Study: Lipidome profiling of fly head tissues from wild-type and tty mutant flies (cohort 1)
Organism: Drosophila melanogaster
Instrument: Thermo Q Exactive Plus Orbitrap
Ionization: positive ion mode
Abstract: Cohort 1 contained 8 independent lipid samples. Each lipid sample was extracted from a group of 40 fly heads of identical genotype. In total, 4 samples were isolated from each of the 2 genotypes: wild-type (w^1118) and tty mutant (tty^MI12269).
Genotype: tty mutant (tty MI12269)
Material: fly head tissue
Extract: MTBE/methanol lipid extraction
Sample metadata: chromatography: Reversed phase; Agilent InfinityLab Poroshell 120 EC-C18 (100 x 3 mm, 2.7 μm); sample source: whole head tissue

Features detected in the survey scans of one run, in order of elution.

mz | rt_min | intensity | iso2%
502.410 | 11.51 | 7.9e4 | -
872.646 | 11.52 | 4.5e5 | -
355.321 | 11.52 | 6.4e4 | -
858.630 | 11.54 | 6.1e5 | 18
873.649 | 11.54 | 2.5e5 | -
1072.751 | 11.54 | 1.7e5 | -
745.546 | 11.54 | 1.7e5 | -
313.180 | 11.54 | 1.4e5 | -
551.425 | 11.54 | 1.3e5 | -
312.309 | 11.54 | 1.1e5 | -
795.513 | 11.54 | 1.1e5 | -
538.145 | 11.54 | 7.9e4 | -
1174.621 | 11.54 | 7.7e4 | -
816.583 | 11.55 | 2.4e5 | 19
1058.735 | 11.55 | 2.0e5 | -
791.561 | 11.55 | 1.9e5 | -
369.242 | 11.55 | 1.2e5 | -
827.468 | 11.55 | 1.2e5 | -
339.326 | 11.55 | 1.1e5 | -
844.614 | 11.55 | 8.6e4 | -
327.174 | 11.55 | 8.0e4 | -
337.310 | 11.55 | 6.9e4 | -
768.531 | 11.55 | 5.8e4 | -
386.326 | 11.56 | 1.1e5 | -
762.573 | 11.56 | 7.2e4 | -
877.484 | 11.58 | 4.0e5 | 14
327.227 | 11.58 | 2.9e5 | -
855.502 | 11.58 | 2.5e5 | 18
822.513 | 11.58 | 2.3e5 | -
648.460 | 11.58 | 1.4e5 | -
351.287 | 11.59 | 3.4e5 | -
545.456 | 11.59 | 1.4e5 | -
674.547 | 11.59 | 1.3e5 | -
331.321 | 11.59 | 9.4e4 | -
899.465 | 11.59 | 8.4e4 | -
572.424 | 11.59 | 8.3e4 | -
456.368 | 11.59 | 7.5e4 | -
738.507 | 11.59 | 7.4e4 | -
924.544 | 11.59 | 6.3e4 | -
608.429 | 11.61 | 6.1e4 | -
571.420 | 11.62 | 2.4e5 | -
874.535 | 11.62 | 1.6e5 | -
591.456 | 11.62 | 1.3e5 | -
313.237 | 11.62 | 1.2e5 | -
609.376 | 11.62 | 1.1e5 | -
629.473 | 11.62 | 9.2e4 | -
630.494 | 11.62 | 7.0e4 | -
386.363 | 11.62 | 6.8e4 | -
443.352 | 11.62 | 5.9e4 | -
356.279 | 11.63 | 5.4e5 | -
375.323 | 11.63 | 6.5e4 | -
649.463 | 11.63 | 6.2e4 | -
644.509 | 11.64 | 3.0e5 | -
602.463 | 11.64 | 1.1e5 | -
554.342 | 11.64 | 8.7e4 | -
518.358 | 11.64 | 6.1e4 | -
381.384 | 11.66 | 5.6e5 | -
367.368 | 11.66 | 1.2e5 | -
767.528 | 11.66 | 1.1e5 | -
440.446 | 11.66 | 7.6e4 | -
824.947 | 11.66 | 6.4e4 | -
370.331 | 11.66 | 6.3e4 | -
496.376 | 11.67 | 5.5e5 | -
353.341 | 11.67 | 4.9e5 | 10
824.445 | 11.67 | 4.9e5 | -
319.299 | 11.67 | 4.7e5 | -
595.472 | 11.67 | 3.8e5 | -
730.465 | 11.67 | 3.2e5 | -
545.398 | 11.67 | 3.0e5 | -
607.552 | 11.67 | 2.6e5 | -
805.486 | 11.67 | 1.4e5 | -
436.400 | 11.67 | 1.3e5 | -
629.534 | 11.67 | 1.1e5 | -
992.740 | 11.67 | 1.1e5 | -
328.206 | 11.67 | 1.0e5 | -
784.493 | 11.67 | 9.2e4 | -
671.645 | 11.67 | 7.3e4 | -
398.399 | 11.67 | 6.3e4 | -
471.383 | 11.67 | 5.9e4 | -
567.380 | 11.68 | 1.2e5 | -
374.282 | 11.68 | 9.6e4 | -
833.502 | 11.68 | 7.6e4 | -
854.487 | 11.69 | 1.9e5 | -
453.373 | 11.69 | 1.2e5 | -
419.373 | 11.69 | 9.4e4 | -
783.490 | 11.70 | 4.3e5 | -
510.452 | 11.70 | 3.7e5 | -
850.535 | 11.70 | 1.7e5 | -
731.469 | 11.70 | 1.4e5 | -
441.355 | 11.70 | 7.5e4 | -
509.456 | 11.70 | 7.0e4 | -
571.472 | 11.71 | 5.9e5 | -
804.467 | 11.71 | 3.6e5 | -
311.179 | 11.71 | 3.5e5 | -
825.448 | 11.71 | 2.6e5 | -
522.460 | 11.71 | 1.8e5 | -
354.337 | 11.71 | 1.7e5 | -
561.536 | 11.71 | 8.5e4 | -
993.743 | 11.71 | 6.8e4 | -
875.465 | 11.71 | 6.7e4 | -
831.502 | 11.72 | 4.3e5 | -
798.512 | 11.72 | 3.8e5 | -
853.484 | 11.72 | 3.7e5 | -
351.326 | 11.72 | 1.6e5 | -
415.335 | 11.72 | 8.4e4 | -
448.378 | 11.72 | 8.0e4 | -
559.520 | 11.73 | 3.6e5 | -
818.437 | 11.73 | 1.9e5 | -
372.257 | 11.73 | 1.8e5 | -
414.430 | 11.73 | 1.2e5 | -
429.240 | 11.73 | 1.2e5 | -
337.346 | 11.73 | 8.9e4 | -
774.565 | 11.74 | 1.1e5 | -
826.450 | 11.74 | 6.7e4 | -
572.476 | 11.75 | 2.0e5 | -
469.444 | 11.76 | 3.6e5 | -
621.460 | 11.76 | 2.0e5 | -
418.352 | 11.76 | 1.6e5 | -
465.377 | 11.76 | 1.3e5 | -
375.289 | 11.76 | 6.5e4 | -
307.299 | 11.76 | 6.3e4 | -
384.319 | 11.76 | 6.3e4 | -
429.210 | 11.76 | 5.9e4 | -
444.368 | 11.76 | 5.9e4 | -
449.337 | 11.76 | 5.8e4 | -
966.982 | 11.77 | 5.8e4 | -
407.228 | 11.78 | 2.7e5 | -
400.378 | 11.78 | 7.6e4 | -
521.456 | 11.78 | 4.8e5 | -
464.373 | 11.78 | 4.2e5 | -
778.463 | 11.78 | 3.8e5 | -
437.345 | 11.78 | 3.8e5 | -
706.465 | 11.78 | 2.6e5 | -
603.450 | 11.78 | 1.9e5 | -
480.396 | 11.78 | 1.7e5 | -
783.924 | 11.78 | 1.1e5 | -
450.358 | 11.78 | 1.1e5 | -
622.464 | 11.78 | 7.2e4 | -
423.308 | 11.78 | 6.4e4 | -
784.578 | 11.78 | 6.1e4 | -
383.315 | 11.79 | 1.9e5 | -
560.523 | 11.79 | 1.5e5 | -
748.512 | 11.80 | 6.2e4 | -
430.389 | 11.81 | 1.9e5 | -
424.255 | 11.81 | 1.8e5 | -
779.467 | 11.81 | 1.6e5 | -
851.465 | 11.81 | 1.3e5 | -
763.606 | 11.81 | 1.3e5 | -
707.469 | 11.81 | 1.2e5 | -
783.574 | 11.81 | 1.2e5 | -
422.326 | 11.81 | 1.2e5 | -
819.502 | 11.81 | 7.3e4 | -
473.439 | 11.82 | 6.6e5 | -
365.303 | 11.82 | 5.1e5 | -
324.326 | 11.82 | 4.0e5 | -
402.358 | 11.82 | 3.2e5 | -
710.497 | 11.82 | 1.8e5 | -
750.563 | 11.82 | 1.7e5 | -
447.232 | 11.82 | 1.0e5 | -
379.336 | 11.82 | 8.7e4 | -
810.510 | 11.82 | 7.0e4 | -
784.927 | 11.82 | 6.7e4 | -
817.483 | 11.82 | 6.0e4 | -
374.363 | 11.83 | 8.7e4 | -
574.377 | 11.83 | 7.7e4 | -
347.294 | 11.83 | 7.0e4 | -
559.472 | 11.83 | 6.9e4 | -
444.405 | 11.84 | 5.6e5 | -
343.321 | 11.84 | 9.6e4 | -
753.511 | 11.84 | 9.6e4 | -
761.516 | 11.84 | 9.0e4 | -
837.531 | 11.84 | 7.3e4 | -
704.531 | 11.85 | 6.3e4 | -
373.322 | 11.85 | 6.5e5 | -
419.237 | 11.85 | 1.5e5 | -
788.507 | 11.85 | 1.3e5 | -
465.242 | 11.85 | 1.0e5 | -
389.382 | 11.85 | 8.6e4 | -
852.469 | 11.85 | 6.0e4 | -
901.481 | 11.86 | 2.3e5 | -
431.237 | 11.86 | 2.1e5 | -
760.512 | 11.86 | 2.0e5 | -
409.271 | 11.86 | 1.6e5 | -
895.473 | 11.86 | 1.6e5 | -
390.349 | 11.86 | 1.1e5 | -
711.500 | 11.86 | 8.2e4 | -
715.452 | 11.86 | 6.7e4 | -
547.520 | 11.87 | 4.0e5 | -
926.560 | 11.87 | 9.9e4 | -
838.523 | 11.87 | 9.5e4 | -
754.501 | 11.87 | 6.0e4 | -
397.346 | 11.88 | 1.7e5 | -
682.486 | 11.88 | 8.5e4 | -
900.544 | 11.88 | 7.3e4 | -
429.369 | 11.88 | 6.3e4 | -
845.458 | 11.89 | 7.1e4 | -
662.475 | 11.90 | 1.2e5 | -
902.575 | 11.90 | 9.6e4 | -
972.473 | 11.90 | 9.3e4 | -
628.877 | 11.90 | 7.5e4 | -
